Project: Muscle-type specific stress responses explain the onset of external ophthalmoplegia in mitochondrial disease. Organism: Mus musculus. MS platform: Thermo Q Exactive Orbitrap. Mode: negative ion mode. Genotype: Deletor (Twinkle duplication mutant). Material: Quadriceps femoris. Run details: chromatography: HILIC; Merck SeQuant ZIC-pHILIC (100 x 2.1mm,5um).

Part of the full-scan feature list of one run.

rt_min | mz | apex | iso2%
2.70 | 166.054 | 5.9e5 | -
2.70 | 389.877 | 2.6e5 | -
2.70 | 57.035 | 2.3e5 | -
2.72 | 167.961 | 3.0e5 | -
2.74 | 356.904 | 1.3e6 | -
2.74 | 378.886 | 9.7e5 | -
2.74 | 250.940 | 6.2e5 | -
2.76 | 272.922 | 3.1e6 | -
2.76 | 59.014 | 3.0e6 | -
2.76 | 91.022 | 9.5e5 | -
2.76 | 484.850 | 8.8e5 | -
2.76 | 104.080 | 2.3e5 | -
2.78 | 268.924 | 5.8e5 | -
2.80 | 218.103 | 1.4e6 | -
2.80 | 100.985 | 2.9e5 | -
2.82 | 294.904 | 6.0e6 | -
2.82 | 440.861 | 1.1e6 | -
2.84 | 400.868 | 3.5e6 | -
2.84 | 612.799 | 7.4e5 | -
2.84 | 229.935 | 3.8e5 | -
2.86 | 96.989 | 3.2e5 | -
2.88 | 59.997 | 4.3e5 | -
2.88 | 60.022 | 4.1e5 | -
2.90 | 60.980 | 8.2e6 | -
2.90 | 61.005 | 2.4e6 | -
2.90 | 145.984 | 1.4e6 | -
2.90 | 336.895 | 3.2e5 | -
2.94 | 56.996 | 6.5e6 | -
2.94 | 190.944 | 3.7e5 | -
2.96 | 347.886 | 1.2e6 | -
2.98 | 284.268 | 3.6e5 | -
3.02 | 89.061 | 5.2e5 | -
3.06 | 60.980 | 4.0e6 | -
3.06 | 462.869 | 4.4e5 | -
3.06 | 389.877 | 3.7e5 | -
3.09 | 122.968 | 5.8e6 | -
3.09 | 75.011 | 2.2e6 | -
3.09 | 87.045 | 2.6e5 | -
3.09 | 295.907 | 2.2e5 | -
3.11 | 75.002 | 3.3e5 | -
3.13 | 60.988 | 1.4e6 | -
3.13 | 71.012 | 9.1e5 | -
3.15 | 60.980 | 6.8e6 | -
3.15 | 121.041 | 3.4e6 | -
3.15 | 145.051 | 2.9e5 | -
3.15 | 269.249 | 2.8e5 | -
3.19 | 75.008 | 7.4e6 | -
3.19 | 61.006 | 7.2e6 | -
3.19 | 75.026 | 1.7e6 | -
3.21 | 56.996 | 4.2e6 | -
3.21 | 75.007 | 2.0e6 | -
3.23 | 76.012 | 6.1e6 | -
3.23 | 59.985 | 1.1e6 | -
3.25 | 115.002 | 7.3e5 | -
3.25 | 75.015 | 3.3e5 | -
3.27 | 101.025 | 1.8e5 | -
3.29 | 61.006 | 5.5e6 | -
3.29 | 121.041 | 5.0e6 | -
3.29 | 122.968 | 4.9e6 | -
3.29 | 77.013 | 1.8e6 | -
3.29 | 239.060 | 4.3e5 | -
3.29 | 165.041 | 3.9e5 | -
3.29 | 73.030 | 2.4e5 | -
3.29 | 102.056 | 1.6e5 | -
3.31 | 59.014 | 2.7e6 | -
3.33 | 188.986 | 3.1e6 | -
3.33 | 176.976 | 5.0e5 | -
3.33 | 135.066 | 3.9e5 | -
3.33 | 98.950 | 2.1e5 | -
3.37 | 76.012 | 5.3e6 | -
3.39 | 60.980 | 7.3e6 | -
3.39 | 74.992 | 1.8e6 | -
3.39 | 336.895 | 3.9e5 | -
3.39 | 59.025 | 3.9e5 | -
3.39 | 75.016 | 2.6e5 | -
3.39 | 85.029 | 1.8e5 | -
3.41 | 59.014 | 2.8e6 | -
3.43 | 389.877 | 3.4e5 | -
3.43 | 213.079 | 2.1e5 | -
3.45 | 62.997 | 7.7e6 | -
3.45 | 61.006 | 5.9e6 | -
3.45 | 188.944 | 2.1e5 | -
3.48 | 60.980 | 5.8e6 | -
3.48 | 61.005 | 5.0e6 | -
3.50 | 75.011 | 1.4e6 | -
3.50 | 75.013 | 3.9e5 | -
3.52 | 75.012 | 6.2e5 | -
3.52 | 86.025 | 2.3e5 | -
3.54 | 171.139 | 2.3e5 | -
3.56 | 60.988 | 1.1e6 | -
3.56 | 60.942 | 4.5e5 | -
3.58 | 115.077 | 3.3e5 | -
3.62 | 135.971 | 7.0e5 | -
3.64 | 100.986 | 8.3e6 | -
3.64 | 149.108 | 3.8e5 | -
3.66 | 59.014 | 3.4e6 | -
3.66 | 181.992 | 7.4e5 | -
3.70 | 143.072 | 2.8e6 | -
3.70 | 142.100 | 2.7e6 | -
3.70 | 237.125 | 1.7e6 | -
3.70 | 202.109 | 1.4e6 | -
3.70 | 159.103 | 1.2e6 | -
3.70 | 149.061 | 8.9e5 | -
3.70 | 171.103 | 6.0e5 | -
3.70 | 241.073 | 4.9e5 | -
3.70 | 143.108 | 4.5e5 | -
3.72 | 126.936 | 7.0e6 | -
3.72 | 129.056 | 6.9e6 | -
3.72 | 128.084 | 6.1e6 | -
3.72 | 243.160 | 4.8e6 | -
3.72 | 178.051 | 4.4e6 | -
3.72 | 128.933 | 4.2e6 | -
3.72 | 135.092 | 4.1e6 | -
3.72 | 115.040 | 3.9e6 | -
3.72 | 135.045 | 3.5e6 | -
3.72 | 186.114 | 2.6e6 | -
3.72 | 77.040 | 2.6e6 | -
3.72 | 124.992 | 2.4e6 | -
3.72 | 150.097 | 2.1e6 | -
3.72 | 122.038 | 2.1e6 | -
3.72 | 257.176 | 2.1e6 | -
3.72 | 121.578 | 2.1e6 | -
3.72 | 194.050 | 2.0e6 | -
3.72 | 131.071 | 2.0e6 | -
3.72 | 176.039 | 1.9e6 | -
3.72 | 125.036 | 1.9e6 | -
3.72 | 99.009 | 1.9e6 | -
3.72 | 133.087 | 1.8e6 | -
3.72 | 134.047 | 1.7e6 | -
3.72 | 227.140 | 1.7e6 | -
3.72 | 160.044 | 1.6e6 | -
3.72 | 93.035 | 1.5e6 | -
3.72 | 157.105 | 1.3e6 | -
3.72 | 101.061 | 1.2e6 | -
3.72 | 145.087 | 1.2e6 | -
3.72 | 136.082 | 1.2e6 | -
3.72 | 175.073 | 1.1e6 | -
3.72 | 157.087 | 1.1e6 | -
3.72 | 187.109 | 1.0e6 | -
3.72 | 129.020 | 9.4e5 | -
3.72 | 142.082 | 9.4e5 | -
3.72 | 171.066 | 8.8e5 | -
3.72 | 147.066 | 6.2e5 | -
3.72 | 101.025 | 3.0e5 | -
3.74 | 229.145 | 2.2e6 | -
3.74 | 87.046 | 1.4e6 | -
3.74 | 217.120 | 6.0e5 | -
3.74 | 251.104 | 3.2e5 | -
3.76 | 151.051 | 1.0e6 | -
3.76 | 85.030 | 7.9e5 | -
3.76 | 114.571 | 3.8e5 | -
3.78 | 114.069 | 2.5e6 | -
3.78 | 137.036 | 2.1e6 | -
3.78 | 73.030 | 3.8e5 | -
3.80 | 440.887 | 4.6e5 | -
3.82 | 56.996 | 4.7e6 | -
3.82 | 80.012 | 4.3e6 | -
3.82 | 334.897 | 2.2e6 | -
3.82 | 192.034 | 5.5e5 | -
3.82 | 61.031 | 3.5e5 | -
3.82 | 114.056 | 2.3e5 | -
3.83 | 347.886 | 8.2e5 | -
3.83 | 268.924 | 4.2e5 | -
3.85 | 400.869 | 2.3e6 | -
3.85 | 61.007 | 9.0e5 | -
3.87 | 189.943 | 3.2e5 | -
3.89 | 162.960 | 5.7e6 | -
3.89 | 162.023 | 8.0e5 | -
3.89 | 59.997 | 4.9e5 | -
3.89 | 60.022 | 4.3e5 | -
3.91 | 184.968 | 3.9e6 | -
3.91 | 197.059 | 5.7e5 | -
3.91 | 100.002 | 5.5e5 | -
3.91 | 129.019 | 5.3e5 | -
3.91 | 158.046 | 3.4e5 | -
3.93 | 294.904 | 3.7e6 | -
3.95 | 61.006 | 8.4e6 | -
3.95 | 103.041 | 3.0e6 | -
3.95 | 115.040 | 1.8e6 | -
3.95 | 336.895 | 4.0e5 | -
3.95 | 116.072 | 2.4e5 | -
3.97 | 228.932 | 7.7e6 | -
3.97 | 56.996 | 5.5e6 | -
3.97 | 367.882 | 4.9e5 | -
3.97 | 188.935 | 3.7e5 | -
3.99 | 122.968 | 5.4e6 | -
3.99 | 440.861 | 6.9e5 | -
3.99 | 103.077 | 2.2e5 | -
4.01 | 121.030 | 6.0e6 | -
4.03 | 87.009 | 6.1e5 | -
4.05 | 61.012 | 9.1e5 | -
4.05 | 60.955 | 4.9e5 | -
4.07 | 272.922 | 1.9e6 | -
4.07 | 60.999 | 1.3e6 | -
4.07 | 167.961 | 2.6e5 | -
4.09 | 129.020 | 3.9e5 | -
4.09 | 612.800 | 3.9e5 | -
4.13 | 60.981 | 8.4e6 | -
4.13 | 111.020 | 3.5e5 | -
4.13 | 237.125 | 3.3e5 | -
4.15 | 59.014 | 2.8e6 | -
4.15 | 59.996 | 4.9e5 | -
4.17 | 87.009 | 4.7e6 | -
4.17 | 378.886 | 6.6e5 | -
4.17 | 135.971 | 2.9e5 | -
4.19 | 178.041 | 4.4e5 | -
4.22 | 145.051 | 5.9e6 | -
4.22 | 144.976 | 3.2e6 | -
4.22 | 88.041 | 7.4e5 | -
4.22 | 399.100 | 4.9e5 | -
4.24 | 212.003 | 1.7e6 | -
4.28 | 88.012 | 5.5e5 | -
4.28 | 163.061 | 3.2e5 | -
4.28 | 143.108 | 3.1e5 | -
4.28 | 131.071 | 2.7e5 | -
4.32 | 103.015 | 2.6e5 | -
4.34 | 240.086 | 1.4e6 | -
4.34 | 262.067 | 6.2e5 | -
4.34 | 91.040 | 4.0e5 | -
4.34 | 147.055 | 2.2e5 | -
4.38 | 59.997 | 5.1e5 | -
4.40 | 121.030 | 3.9e6 | -
4.40 | 57.976 | 1.1e6 | -
4.40 | 111.020 | 7.9e5 | -
4.40 | 132.013 | 3.4e5 | -
4.42 | 73.030 | 6.3e5 | -
4.42 | 129.019 | 3.5e5 | -
4.44 | 60.981 | 4.6e6 | -
4.44 | 127.040 | 3.6e5 | -
4.44 | 612.799 | 2.2e5 | -
4.46 | 62.013 | 4.5e5 | -
4.48 | 130.087 | 5.3e5 | -
4.48 | 135.066 | 3.8e5 | -
4.48 | 116.072 | 3.3e5 | -
4.48 | 462.868 | 2.5e5 | -
4.52 | 115.040 | 3.4e5 | -
4.56 | 61.005 | 5.0e6 | -
4.56 | 60.998 | 1.7e6 | -
4.57 | 60.987 | 1.6e6 | -
4.59 | 56.996 | 4.4e6 | -
4.59 | 130.051 | 7.2e5 | -
4.59 | 129.019 | 4.8e5 | -
4.61 | 140.978 | 1.3e6 | -
4.61 | 134.047 | 1.2e6 | -
4.61 | 145.984 | 1.1e6 | -
4.61 | 80.965 | 5.6e5 | -
4.61 | 440.886 | 3.6e5 | -
4.65 | 110.976 | 1.1e6 | -
4.67 | 59.014 | 2.7e6 | -
4.67 | 60.021 | 4.4e5 | -
4.67 | 107.061 | 3.4e5 | -
4.67 | 215.129 | 3.0e5 | -
4.69 | 115.077 | 1.8e5 | -
4.71 | 56.996 | 4.9e6 | -
4.73 | 60.980 | 7.9e6 | -
4.73 | 61.006 | 7.7e6 | -
4.75 | 143.108 | 2.4e5 | -
4.77 | 60.980 | 7.8e6 | -
4.77 | 61.005 | 5.5e6 | -
4.81 | 367.882 | 4.1e5 | -
4.81 | 60.968 | 3.5e5 | -
4.81 | 59.025 | 2.5e5 | -
4.83 | 116.072 | 3.1e5 | -
4.83 | 612.799 | 2.1e5 | -
4.85 | 166.018 | 6.9e5 | -
4.87 | 188.935 | 3.5e5 | -
4.89 | 122.033 | 4.1e5 | -
4.89 | 164.072 | 2.7e5 | -
4.91 | 237.124 | 2.7e5 | -
4.93 | 60.955 | 4.4e5 | -
4.94 | 60.988 | 1.6e6 | -
4.94 | 94.981 | 5.6e5 | -
4.94 | 85.030 | 2.7e5 | -
5.00 | 103.041 | 2.5e6 | -
5.02 | 112.052 | 4.1e6 | -
5.04 | 89.002 | 1.8e6 | -
5.08 | 59.025 | 2.3e5 | -
5.10 | 152.044 | 4.0e5 | -
5.12 | 61.006 | 7.6e6 | -
5.12 | 89.047 | 2.6e6 | -
5.18 | 91.022 | 4.3e5 | -
5.20 | 289.141 | 2.4e6 | -
5.20 | 187.048 | 4.4e5 | -
5.22 | 168.067 | 4.9e5 | -
5.22 | 143.108 | 3.7e5 | -
5.25 | 130.087 | 5.0e5 | -
5.27 | 89.046 | 3.1e6 | -
5.29 | 56.996 | 4.4e6 | -
5.31 | 196.029 | 1.0e6 | -
5.31 | 157.123 | 4.8e5 | -
5.33 | 237.125 | 4.4e5 | -
5.37 | 89.002 | 5.6e6 | -
5.37 | 204.064 | 6.2e5 | -
5.37 | 164.075 | 5.2e5 | -
5.39 | 89.017 | 1.1e6 | -
5.39 | 147.045 | 4.7e5 | -
5.43 | 60.980 | 7.2e6 | -
5.43 | 115.021 | 3.2e5 | -
5.45 | 248.054 | 7.6e5 | -
5.45 | 187.049 | 5.0e5 | -
5.47 | 89.047 | 6.4e6 | -
5.51 | 181.051 | 2.1e6 | -
5.51 | 88.935 | 7.0e5 | -
5.51 | 187.048 | 6.9e5 | -
5.51 | 204.913 | 4.1e5 | -
5.56 | 243.062 | 4.1e6 | -
5.56 | 333.094 | 1.0e6 | -
5.58 | 327.045 | 7.7e5 | -
5.58 | 309.034 | 5.7e5 | -
5.60 | 111.020 | 6.4e6 | -
5.60 | 265.044 | 2.6e6 | -
5.60 | 305.037 | 1.5e6 | -
5.60 | 160.062 | 1.3e6 | -
5.60 | 233.084 | 1.0e6 | -
5.60 | 371.009 | 7.7e5 | -
5.60 | 85.030 | 5.2e5 | -
5.60 | 129.056 | 4.9e5 | -
5.60 | 60.021 | 3.2e5 | -
5.62 | 349.027 | 4.2e5 | -
5.64 | 87.045 | 1.5e6 | -
5.64 | 60.955 | 3.0e5 | -
5.66 | 59.014 | 3.1e6 | -
5.66 | 225.098 | 3.0e6 | -
5.66 | 221.013 | 1.8e6 | -
5.66 | 157.048 | 9.5e5 | -
5.66 | 61.000 | 8.3e5 | -
5.66 | 219.049 | 4.2e5 | -
5.68 | 71.014 | 2.9e6 | -
5.68 | 89.016 | 2.5e6 | -
5.68 | 61.044 | 6.7e5 | -
5.70 | 189.058 | 1.1e6 | -
5.72 | 178.018 | 7.5e5 | -
5.72 | 72.993 | 6.8e5 | -
5.72 | 188.061 | 3.3e5 | -
5.74 | 92.044 | 6.3e5 | -
5.82 | 61.006 | 5.5e6 | -
5.82 | 89.034 | 1.9e6 | -
5.86 | 129.056 | 5.5e5 | -
5.89 | 89.039 | 5.6e5 | -
5.91 | 84.009 | 5.5e5 | -
5.91 | 60.999 | 5.3e5 | -
5.91 | 368.942 | 4.4e5 | -
5.95 | 302.970 | 6.7e5 | -
5.97 | 61.005 | 4.8e6 | -
5.99 | 337.016 | 8.4e5 | -
5.99 | 240.996 | 6.9e5 | -
5.99 | 236.998 | 5.8e5 | -
6.01 | 197.006 | 3.9e6 | -
6.01 | 89.034 | 1.9e6 | -
6.01 | 134.024 | 6.9e5 | -
6.03 | 89.032 | 1.9e6 | -
6.03 | 262.977 | 1.4e6 | -
6.03 | 219.014 | 1.2e6 | -
6.03 | 172.987 | 5.9e5 | -
6.03 | 90.005 | 4.6e5 | -
6.03 | 136.028 | 3.7e5 | -
6.05 | 293.052 | 1.7e6 | -
6.05 | 315.034 | 1.5e6 | -
6.05 | 89.050 | 8.9e5 | -
6.07 | 89.114 | 1.5e6 | -
6.07 | 193.072 | 1.3e6 | -
6.07 | 101.025 | 8.0e5 | -
6.07 | 247.045 | 5.9e5 | -
6.07 | 88.980 | 5.5e5 | -
6.09 | 201.038 | 1.9e6 | -
6.13 | 89.019 | 3.6e6 | -
6.15 | 60.980 | 5.7e6 | -
6.15 | 71.014 | 2.3e6 | -
6.17 | 179.056 | 6.5e6 | -
6.17 | 87.009 | 3.4e6 | -
6.17 | 129.017 | 2.9e6 | -
6.17 | 92.032 | 7.2e5 | -
6.17 | 173.007 | 6.7e5 | -
6.19 | 221.012 | 1.2e6 | -
6.19 | 272.922 | 4.3e5 | -
6.22 | 89.030 | 3.0e6 | -
6.24 | 89.029 | 6.0e6 | -
6.24 | 59.014 | 4.4e6 | -
6.24 | 89.033 | 2.3e6 | -
6.24 | 243.124 | 7.7e5 | -
6.26 | 62.997 | 6.7e6 | -
6.26 | 103.041 | 3.2e6 | -
6.26 | 119.035 | 2.5e6 | -
6.26 | 153.555 | 1.3e6 | -
6.26 | 146.966 | 1.3e6 | -
6.26 | 273.157 | 5.4e5 | -
6.26 | 227.202 | 3.5e5 | -
6.28 | 116.036 | 7.2e5 | -
6.28 | 237.092 | 6.3e5 | -
6.28 | 63.993 | 5.3e5 | -
6.30 | 61.006 | 6.9e6 | -
6.34 | 149.046 | 2.6e5 | -
6.38 | 152.002 | 7.4e5 | -
6.40 | 115.040 | 4.0e5 | -
6.42 | 56.996 | 2.3e6 | -
6.42 | 163.061 | 1.2e6 | -
6.42 | 185.093 | 3.3e5 | -
6.44 | 100.986 | 6.6e6 | -
6.44 | 126.905 | 7.9e5 | -
6.44 | 80.965 | 4.9e5 | -
